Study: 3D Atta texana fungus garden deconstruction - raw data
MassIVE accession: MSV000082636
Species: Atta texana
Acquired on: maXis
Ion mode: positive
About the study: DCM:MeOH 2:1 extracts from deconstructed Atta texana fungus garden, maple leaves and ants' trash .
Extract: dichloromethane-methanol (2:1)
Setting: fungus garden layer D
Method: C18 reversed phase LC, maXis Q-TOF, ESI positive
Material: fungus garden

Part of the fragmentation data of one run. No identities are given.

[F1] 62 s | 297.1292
mass,INTENSITY
99.0436,0.04
105.0687,0.03
120.0779,0.03
164.0926,0.04
175.0734,0.03
187.1114,0.03
260.1624,0.03
279.1225,0.04
295.1176,0.03
297.1288,1.00

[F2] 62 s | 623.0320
mass,INTENSITY
393.9691,0.21
413.9762,0.13
415.9726,0.14
455.9853,0.21
475.9930,0.28
477.9888,0.39
540.0052,0.96
541.0070,0.12
558.0173,0.32
623.0316,1.00

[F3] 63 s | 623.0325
mass,INTENSITY
393.9689,0.20
413.9776,0.13
415.9727,0.13
455.9868,0.19
475.9937,0.23
477.9883,0.36
540.0058,0.93
541.0072,0.11
558.0156,0.34
623.0320,1.00

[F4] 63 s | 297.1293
mass,INTENSITY
119.0835,0.05
147.0768,0.09
149.0554,0.05
155.0864,0.07
187.1073,0.07
207.0779,0.05
260.1646,0.06
279.1170,0.05
295.1109,0.08
297.1314,1.00

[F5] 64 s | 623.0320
mass,INTENSITY
393.9686,0.20
413.9745,0.13
415.9724,0.14
455.9858,0.16
475.9923,0.21
477.9878,0.35
540.0055,0.99
541.0085,0.10
558.0152,0.33
623.0317,1.00

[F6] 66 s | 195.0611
mass,INTENSITY
95.0482,0.06
119.0838,0.06
120.0769,0.34
134.0936,1.00
135.0407,0.08
136.0737,0.08
137.0940,0.07
149.0541,0.05
149.0918,0.05
168.0609,0.07

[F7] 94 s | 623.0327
mass,INTENSITY
331.9526,0.13
393.9696,0.22
413.9746,0.15
415.9713,0.12
455.9861,0.20
475.9923,0.23
477.9879,0.36
540.0051,1.00
558.0156,0.31
623.0312,0.89

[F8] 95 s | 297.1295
mass,INTENSITY
107.0834,0.14
109.0648,0.11
135.0409,0.11
138.0942,0.10
149.0556,0.11
155.0715,0.11
191.1031,0.10
251.0525,0.10
295.1143,0.25
297.1295,1.00

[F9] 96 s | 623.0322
mass,INTENSITY
393.9696,0.23
413.9760,0.14
415.9726,0.13
455.9861,0.18
475.9929,0.22
477.9886,0.37
540.0057,1.00
541.0098,0.11
558.0158,0.33
623.0320,0.82

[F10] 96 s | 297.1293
mass,INTENSITY
99.0422,0.11
111.0393,0.09
135.0777,0.14
143.0826,0.15
159.0778,0.09
193.0863,0.12
239.0875,0.09
277.1054,0.09
295.1077,0.12
297.1291,1.00

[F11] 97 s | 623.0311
mass,INTENSITY
393.9690,0.24
413.9758,0.15
415.9716,0.14
455.9862,0.21
475.9920,0.22
477.9888,0.38
540.0053,1.00
541.0098,0.13
558.0154,0.35
623.0319,0.92

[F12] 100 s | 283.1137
mass,INTENSITY
95.0467,0.11
99.0419,0.12
149.0916,0.12
151.0362,0.10
157.0995,0.09
163.0704,0.11
175.1082,0.09
203.0995,0.12
265.1065,0.10
283.1134,1.00

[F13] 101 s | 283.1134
mass,INTENSITY
107.0811,0.12
109.0611,0.19
151.0349,0.14
176.1137,0.10
177.0846,0.10
201.1261,0.11
265.1019,0.13
281.1085,0.11
281.1383,0.17
283.1124,1.00

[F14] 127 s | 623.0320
mass,INTENSITY
331.9521,0.13
393.9697,0.24
413.9764,0.18
415.9719,0.14
455.9868,0.21
475.9931,0.23
477.9883,0.38
540.0049,1.00
558.0159,0.35
623.0311,0.95

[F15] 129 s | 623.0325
mass,INTENSITY
331.9525,0.12
393.9698,0.22
413.9750,0.16
415.9708,0.14
455.9863,0.21
475.9939,0.23
477.9882,0.41
540.0059,1.00
558.0166,0.35
623.0312,0.87

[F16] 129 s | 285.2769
mass,INTENSITY
107.0833,0.93
109.0606,0.70
119.0801,0.69
133.0978,0.57
139.0739,0.65
157.0971,0.72
197.0413,0.96
209.1091,0.77
283.1122,0.74
283.1553,1.00

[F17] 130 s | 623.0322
mass,INTENSITY
331.9531,0.11
393.9694,0.23
413.9763,0.14
415.9732,0.15
455.9876,0.20
475.9929,0.24
477.9890,0.38
540.0062,1.00
558.0162,0.35
623.0327,0.89

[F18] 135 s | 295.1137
mass,INTENSITY
119.0828,0.20
120.0767,0.24
135.0773,0.25
176.1051,0.21
193.1182,0.19
194.0809,0.32
223.1269,0.22
279.1193,0.28
293.1046,0.29
295.1128,1.00

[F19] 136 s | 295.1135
mass,INTENSITY
95.0806,0.14
107.0832,0.18
139.0742,0.17
159.1155,0.16
161.0893,0.20
203.1031,0.15
217.0891,0.20
223.1289,0.18
279.1165,0.38
295.1138,1.00

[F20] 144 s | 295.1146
mass,INTENSITY
121.0604,0.27
149.0957,0.22
161.0583,0.23
189.0908,0.23
190.0478,0.24
248.1629,0.25
258.1476,0.25
276.1586,0.28
279.1168,0.24
295.1104,1.00

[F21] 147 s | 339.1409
mass,INTENSITY
175.0773,0.16
223.0926,0.17
247.1292,0.28
302.1760,0.17
320.1156,0.16
320.1820,0.18
321.1286,0.27
323.1438,0.21
337.1177,0.24
339.1376,1.00

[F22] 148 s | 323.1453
mass,INTENSITY
141.0877,0.13
188.1397,0.12
189.0863,0.10
244.2047,0.19
267.1169,0.12
304.1864,0.23
306.2063,0.18
321.1308,0.17
321.1695,0.10
323.1438,1.00

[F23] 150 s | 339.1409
mass,INTENSITY
99.0437,0.15
151.0356,0.22
158.0576,0.17
190.1179,0.16
320.2201,0.15
321.1274,0.20
323.1457,0.28
337.1238,0.21
337.1555,0.17
339.1403,1.00

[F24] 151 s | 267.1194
mass,INTENSITY
109.0638,0.15
133.0994,0.11
143.0832,0.11
147.0772,0.16
159.0813,0.14
173.0927,0.15
175.1124,0.12
191.1031,0.22
207.0976,0.14
267.1180,1.00

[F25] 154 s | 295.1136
mass,INTENSITY
105.0682,0.11
107.0804,0.11
109.0631,0.11
135.0783,0.11
161.0929,0.15
248.1608,0.14
276.1558,0.15
276.1936,0.23
279.1189,0.15
295.1148,1.00

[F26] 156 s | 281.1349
mass,INTENSITY
109.0610,0.06
119.0845,0.06
123.0761,0.07
133.0992,0.05
135.0761,0.06
189.0893,0.05
205.1228,0.06
262.1434,0.05
265.1374,0.05
281.1335,1.00

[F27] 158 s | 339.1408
mass,INTENSITY
107.0835,0.24
147.0749,0.24
151.0374,0.25
205.1207,0.21
223.0965,0.20
320.2227,0.22
321.1289,0.22
337.1248,0.42
337.1679,0.22
339.1373,1.00

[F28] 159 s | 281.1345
mass,INTENSITY
105.0664,0.29
119.0831,0.17
120.0769,0.23
131.0851,0.18
147.0783,0.19
149.0928,0.20
175.1085,0.29
205.1198,0.19
265.1397,0.25
281.1331,1.00

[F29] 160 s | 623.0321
mass,INTENSITY
331.9519,0.11
393.9694,0.24
413.9758,0.16
415.9710,0.17
455.9860,0.23
475.9937,0.27
477.9889,0.40
540.0062,1.00
558.0168,0.31
623.0319,0.88

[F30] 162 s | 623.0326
mass,INTENSITY
331.9525,0.15
393.9688,0.25
413.9766,0.17
415.9714,0.17
455.9875,0.22
475.9926,0.25
477.9890,0.44
540.0060,1.00
558.0156,0.36
623.0322,0.92
